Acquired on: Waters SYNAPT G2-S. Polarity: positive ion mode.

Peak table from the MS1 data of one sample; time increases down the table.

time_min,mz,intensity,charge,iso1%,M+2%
0.67,718.167,2.9e3,-,-,-
0.67,635.415,2.6e3,-,-,-
0.67,805.065,2.5e3,-,-,-
0.67,547.357,2.4e3,-,-,-
0.68,775.617,8.2e3,-,-,-
0.68,321.094,7.3e3,-,-,-
0.68,247.115,7.2e3,-,-,-
0.68,896.714,6.0e3,-,-,-
0.68,319.078,5.5e3,-,-,-
0.68,1081.258,5.4e3,-,-,-
0.68,677.472,5.2e3,1,48,-
0.68,785.601,4.8e3,-,-,-
0.68,887.737,4.5e3,-,-,-
0.68,375.077,3.7e3,-,-,-
0.68,958.678,3.1e3,-,-,-
0.68,404.113,2.6e3,-,-,-
0.68,901.690,2.2e3,-,-,-
0.71,719.520,8.4e3,1,48,-
0.71,881.695,6.8e3,-,-,-
0.71,925.755,5.3e3,-,-,-
0.71,585.355,5.3e3,-,-,-
0.71,847.697,5.2e3,-,-,-
0.71,419.095,4.2e3,-,-,-
0.71,825.632,3.7e3,-,-,-
0.71,813.689,3.1e3,-,-,-
0.71,649.431,3.1e3,-,-,-
0.71,941.485,2.9e3,-,-,-
0.71,869.553,2.8e3,-,-,-
0.71,735.527,2.8e3,-,-,-
0.71,375.125,2.7e3,-,-,-
0.71,825.689,2.7e3,-,-,-
0.71,749.543,2.5e3,-,-,-
0.71,747.588,2.2e3,-,-,-
0.73,884.715,7.8e3,-,-,-
0.73,287.074,7.1e3,-,-,-
0.73,853.665,6.5e3,-,-,-
0.73,1151.241,5.8e3,-,-,-
0.73,860.722,5.4e3,-,-,-
0.73,919.702,5.2e3,-,-,-
0.73,335.074,4.6e3,-,-,-
